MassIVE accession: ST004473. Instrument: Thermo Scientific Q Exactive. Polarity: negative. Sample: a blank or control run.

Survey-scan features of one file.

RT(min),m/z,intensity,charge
7.09,171.139,2.8e5,-
7.09,268.801,2.3e5,-
7.09,166.062,2.0e5,-
7.09,222.026,1.8e5,-
7.09,321.051,1.7e5,-
7.09,193.854,1.1e5,-
7.09,197.808,1.0e5,-
7.09,135.971,1.0e5,-
7.10,263.097,3.1e5,-
7.10,99.009,2.3e5,-
7.10,71.014,1.6e5,-
7.10,273.067,1.4e5,-
7.10,137.892,1.1e5,-
7.11,140.963,3.1e5,-
7.12,199.170,2.7e5,-
7.12,115.004,1.7e5,-
7.12,284.268,4.5e5,-
7.12,138.020,3.0e5,-
7.12,303.233,2.5e5,-
7.12,88.998,2.2e5,-
7.12,113.024,2.2e5,-
7.13,116.072,9.8e5,-
7.13,157.087,3.9e5,-
7.13,189.861,3.3e5,-
7.13,144.045,1.3e5,-
7.13,309.043,1.4e5,-
7.14,135.045,2.6e5,-
7.14,191.858,2.2e5,-
7.14,121.031,4.1e5,-
7.14,141.071,2.8e5,-
7.14,89.052,2.4e5,-
7.15,118.041,1.2e5,-
7.15,115.007,1.2e5,-
7.15,274.174,1.1e5,-
7.16,88.997,3.2e5,-
7.16,140.963,3.2e5,-
7.16,95.025,2.2e5,-
7.16,122.025,1.5e5,-
7.17,273.171,6.6e5,-
7.17,106.041,3.0e5,-
7.17,130.992,1.4e5,-
7.17,135.045,2.4e5,-
7.17,269.212,1.0e5,-
7.18,141.070,3.3e5,-
7.18,279.233,2.7e5,-
7.19,89.051,3.9e5,-
7.19,281.249,2.5e5,-
7.20,216.880,1.9e5,-
7.20,88.993,1.1e5,-
7.20,279.137,1.1e5,-
7.21,143.108,4.8e5,-
7.21,235.954,2.0e5,-
7.21,140.964,3.6e5,-
7.21,146.025,1.8e5,-
7.22,187.042,8.5e5,-
7.22,91.029,1.8e5,-
7.22,131.091,1.3e5,-
7.22,186.046,2.2e5,-
7.22,285.171,1.8e5,-
7.23,101.024,6.7e5,-
7.23,417.322,3.1e5,-
7.23,130.061,1.0e5,-
7.23,112.986,8.3e5,-
7.23,186.104,1.4e5,-
7.24,243.899,1.8e5,-
7.24,259.155,3.5e5,-
7.25,171.027,3.2e5,-
7.25,90.028,8.7e5,-
7.25,179.038,6.4e5,-
7.26,130.061,1.1e5,-
7.27,127.001,4.2e5,-
7.27,135.045,2.2e5,-
7.28,88.997,3.9e5,-
7.28,129.019,7.0e5,-
7.29,182.930,7.0e5,-
7.29,184.927,3.5e5,-
7.29,89.057,1.2e5,-
7.30,141.070,3.7e5,-
7.30,108.046,1.0e5,-
7.31,74.024,2.1e5,-
7.31,390.294,2.0e5,-
7.34,141.071,3.7e5,-
7.34,89.052,2.8e5,-
7.35,166.051,2.0e5,-
7.36,140.963,3.7e5,-
7.37,131.071,2.4e5,-
7.37,135.045,2.3e5,-
7.37,193.014,1.2e5,-
7.37,141.071,3.2e5,-
7.39,140.964,3.9e5,-
7.39,130.061,1.1e5,-
7.39,308.063,1.0e5,-
7.40,140.954,1.1e5,-
7.40,229.144,4.0e5,1
7.41,141.072,3.0e5,-
7.41,74.024,2.0e5,-
7.43,179.038,6.5e5,-
7.43,89.051,1.7e5,-
7.44,141.070,3.8e5,-
7.44,106.041,3.5e5,-
7.44,130.061,1.1e5,-
7.44,74.024,1.9e5,-
7.47,88.998,1.2e5,-
7.47,130.051,1.2e5,-
7.48,141.070,3.9e5,-
7.48,74.024,1.9e5,-
7.49,140.964,3.7e5,-
7.51,130.061,1.1e5,-
7.53,189.040,1.9e5,-
7.53,141.082,1.2e5,-
7.56,106.041,4.0e5,-
7.57,181.014,3.3e5,1
7.57,141.080,1.2e5,-
7.58,140.953,1.3e5,-
7.62,134.047,4.0e5,-
7.62,143.021,2.9e5,-
7.63,141.070,4.1e5,-
7.66,215.129,9.0e5,1
7.66,175.061,2.0e5,-
7.66,74.025,2.0e5,-
7.66,141.080,1.3e5,-
7.69,130.061,1.0e5,-
7.70,223.020,5.5e5,-
7.71,140.964,4.0e5,-
7.71,220.996,1.1e5,-
7.73,299.006,2.1e5,-
7.73,203.023,1.6e5,-
7.73,141.082,1.1e5,-
7.74,141.071,4.0e5,-
7.74,102.020,1.6e5,-
7.75,218.006,3.3e5,1
7.75,140.954,1.2e5,-
7.76,77.015,2.1e5,-
7.78,201.026,9.8e5,-
7.79,88.004,5.3e5,-
7.80,234.976,2.3e5,-
7.81,202.026,1.1e5,-
7.82,119.077,1.1e5,-
7.84,118.993,1.1e5,-
7.84,256.996,1.0e5,-
7.84,231.124,4.3e5,1
7.86,174.992,8.7e5,1
7.86,243.124,3.1e5,1
7.86,202.117,1.6e5,-
7.86,179.035,1.3e5,-
7.86,275.114,1.2e5,-
7.87,227.056,1.9e5,-
7.88,245.067,1.9e5,-
7.88,257.103,1.6e5,-
7.88,155.108,1.1e5,-
7.88,217.108,8.2e5,-
7.88,213.041,4.6e5,1
7.88,215.093,4.6e5,1
7.88,221.046,3.5e5,1
7.88,245.103,3.3e5,-
7.88,199.098,2.7e5,-
7.88,217.035,2.3e5,-
7.88,213.077,2.0e5,-
7.88,271.082,1.5e5,-
7.88,199.025,1.4e5,-
7.88,155.071,1.3e5,-
7.88,271.119,1.3e5,-
7.88,247.119,1.2e5,-
7.88,317.124,1.1e5,-
7.89,201.077,5.1e5,-
7.89,217.072,4.9e5,1
7.89,229.108,3.9e5,1
7.89,259.119,3.4e5,1
7.89,259.082,2.9e5,1
7.89,243.087,2.9e5,1
7.89,132.982,2.7e5,-
7.89,197.009,2.7e5,-
7.89,257.067,2.6e5,1
7.89,207.030,2.1e5,-
7.89,143.035,2.0e5,-
7.89,231.051,1.5e5,-
7.89,261.098,1.2e5,-
7.89,255.088,1.0e5,-
7.89,145.051,1.0e6,1
7.89,187.025,6.2e5,1
7.89,127.076,5.9e5,1
7.89,229.072,4.7e5,-
7.89,153.019,4.1e5,1
7.89,157.051,3.7e5,1
7.89,125.024,2.3e5,-
7.89,241.072,2.1e5,-
7.89,287.114,2.0e5,-
7.89,193.051,1.6e5,-
7.89,196.025,1.4e5,-
7.89,227.093,1.2e5,-
7.89,303.109,1.2e5,-
7.89,141.092,1.1e5,-
7.89,247.082,1.1e5,-
7.90,231.087,7.6e5,1
7.90,99.045,7.3e5,1
7.90,173.082,6.1e5,-
7.90,215.056,4.9e5,1
7.90,199.061,2.1e5,-
7.90,243.051,1.4e5,-
7.90,289.093,1.2e5,-
7.90,301.129,1.0e5,-
7.90,171.066,3.1e5,-
7.90,189.040,2.9e5,-
7.90,171.030,1.4e5,-
7.91,111.009,2.6e5,-
7.91,148.965,1.8e5,-
7.91,90.971,1.5e5,-
7.92,187.061,3.3e5,-
7.92,273.098,2.2e5,1
7.92,189.077,1.3e5,-
7.92,144.975,1.2e5,-
7.92,175.025,2.3e5,-
7.94,116.929,6.1e5,-
7.94,135.895,3.8e5,1
7.94,100.986,2.1e5,-
7.94,194.906,2.1e5,-
7.94,130.061,1.1e5,-
7.96,136.892,9.9e5,-
7.96,96.977,1.6e5,-
7.96,145.014,1.2e5,-
7.96,179.038,7.2e5,-
7.96,140.963,2.1e5,-
7.96,132.900,1.8e5,-
7.97,106.041,5.0e5,-
7.97,156.965,1.1e5,-
7.98,235.954,2.3e5,-
7.99,95.980,2.4e5,-
7.99,76.970,2.5e5,-
7.99,74.962,1.6e5,-
8.02,117.019,6.9e5,-
8.03,119.017,1.0e6,1
8.03,74.024,1.5e5,-
8.07,179.038,8.7e5,1
8.12,106.041,4.2e5,-
8.12,77.015,1.3e5,-
8.12,74.024,1.4e5,-
8.13,172.958,3.3e5,-
8.14,141.071,2.6e5,-
8.15,141.068,1.6e5,-
8.16,156.005,1.8e5,-
8.16,219.175,1.8e5,-
8.16,140.964,2.6e5,-
8.20,141.070,2.6e5,-
8.21,265.075,2.8e5,-
8.22,140.963,2.6e5,-
8.22,141.072,1.1e5,-
8.24,77.015,1.3e5,-
8.25,176.984,2.6e5,-
8.25,141.070,2.6e5,-
8.26,74.025,1.3e5,-
8.30,74.024,1.4e5,-
8.30,157.006,1.1e5,-
8.30,140.964,2.6e5,-
8.34,180.926,1.4e5,-
8.35,141.070,2.8e5,-
8.36,74.025,1.3e5,-
8.37,140.963,2.7e5,-
8.41,74.024,1.3e5,-
8.42,141.070,2.8e5,-
8.45,140.964,2.8e5,-
8.48,132.038,1.4e5,-
8.49,136.991,1.5e5,-
8.53,94.925,8.9e5,-
8.53,140.964,2.9e5,-
8.53,130.957,2.8e5,-
8.53,208.935,2.0e5,-
8.53,74.025,1.4e5,-
8.53,96.922,1.4e5,-
8.53,173.004,1.2e5,-
8.53,132.954,1.1e5,-
8.54,141.071,3.0e5,-
8.58,140.962,1.7e5,-
8.58,74.025,1.3e5,-
8.60,140.964,3.1e5,-
8.66,140.964,3.2e5,-
8.68,141.070,3.1e5,-
8.71,74.024,1.1e5,-
8.74,141.071,3.3e5,-
8.77,74.024,1.2e5,-
8.79,141.070,3.2e5,-
8.80,74.024,1.1e5,-
8.82,74.024,1.3e5,-
8.86,215.129,2.8e5,-
8.87,74.024,1.2e5,-
8.89,141.071,3.3e5,-
8.91,140.964,3.3e5,-
8.91,140.953,1.0e5,-
8.93,140.965,2.9e5,-
8.93,74.024,1.3e5,-
8.97,74.024,1.1e5,-
9.00,141.072,2.6e5,-
9.00,74.024,1.2e5,-
9.01,141.080,1.1e5,-
9.04,74.024,1.3e5,-
9.04,141.070,3.3e5,-
9.05,201.113,3.3e5,1
9.08,141.071,3.3e5,-
9.10,74.025,1.2e5,-
9.12,141.069,3.4e5,-
9.15,140.964,3.5e5,-
9.16,141.070,3.4e5,-
9.16,74.024,1.2e5,-
9.19,74.025,1.2e5,-
9.24,141.080,1.1e5,-
9.25,74.024,1.2e5,-
9.27,140.964,3.6e5,-
9.28,141.070,3.5e5,-
9.29,176.984,1.0e5,-
9.32,140.953,1.2e5,-
9.32,141.071,3.5e5,-
9.35,140.963,3.7e5,-
9.35,141.081,1.1e5,-
9.39,74.024,1.2e5,-
9.41,141.070,3.8e5,1
9.41,119.076,1.0e5,-
9.42,141.082,1.2e5,-
9.43,141.071,3.6e5,-
9.43,141.080,1.1e5,-
9.44,74.025,1.1e5,-
9.48,74.024,1.1e5,-
9.51,140.964,3.9e5,-
9.53,141.069,3.2e5,-
9.53,141.081,1.3e5,-
9.53,74.025,1.2e5,-
9.54,118.994,1.0e5,-
9.57,141.070,3.8e5,-
9.57,140.952,1.1e5,-
9.57,192.959,1.1e5,-
9.57,119.076,1.1e5,-
9.58,106.041,2.8e5,-
9.59,140.963,4.0e5,1
9.59,118.993,1.1e5,-
9.61,179.038,5.4e5,-
9.62,140.953,1.2e5,-
9.62,140.964,3.7e5,-
9.63,74.025,1.2e5,-
9.63,141.070,3.9e5,1
9.64,133.051,1.3e5,-
9.65,140.963,3.9e5,-
9.69,141.081,1.2e5,-
9.70,141.071,3.8e5,-
9.70,77.015,1.1e5,-
9.71,141.069,3.1e5,-
9.72,140.964,4.0e5,-
9.73,74.024,1.3e5,-
9.74,141.070,3.8e5,-
9.74,140.954,1.1e5,-
9.76,74.024,1.2e5,-
9.77,179.038,5.0e5,-
9.77,119.076,1.1e5,-
9.78,223.020,6.0e5,-
9.78,141.069,3.3e5,-
9.78,220.996,1.6e5,-
9.79,140.964,4.0e5,-
9.79,236.971,1.5e5,-
9.79,217.108,1.1e5,-
9.80,143.991,3.6e5,-
9.81,141.070,4.0e5,-
9.82,140.963,4.0e5,-
9.82,299.006,3.3e5,1
9.82,256.996,2.3e5,1
9.83,218.006,4.9e5,-
9.83,234.976,3.8e5,-
9.83,217.108,1.0e5,-
9.85,141.071,4.0e5,-
9.85,119.076,1.1e5,-
9.85,115.004,2.4e5,-
9.85,124.984,2.2e5,-
9.85,74.025,1.1e5,-
9.86,202.026,1.8e5,-
9.86,141.069,2.9e5,-
9.86,203.023,2.3e5,-
9.87,140.963,4.0e5,-
9.89,118.993,1.1e5,-
9.90,123.989,1.4e5,-
9.91,515.102,1.7e5,1
9.91,179.035,1.6e5,-
9.93,129.019,4.6e5,-
9.93,128.035,4.6e5,1
9.93,140.964,2.2e5,-
9.93,87.020,1.4e5,-
9.95,132.982,6.7e5,-
9.95,231.124,3.7e5,1
9.96,141.092,1.1e5,-
9.97,201.113,8.5e5,-
9.97,90.971,4.8e5,-
9.97,213.041,4.1e5,1
9.97,199.025,1.2e5,-
9.97,169.014,1.0e5,-
9.97,149.045,5.2e5,-
9.97,199.098,2.6e5,-
9.97,255.088,1.2e5,-
9.97,132.030,1.2e5,-
9.97,118.993,1.0e5,-
9.97,287.077,1.0e5,-
9.98,306.040,5.8e5,1
9.98,245.103,4.1e5,1
9.98,153.019,4.1e5,1
9.98,243.087,3.6e5,1
9.98,259.119,3.6e5,1
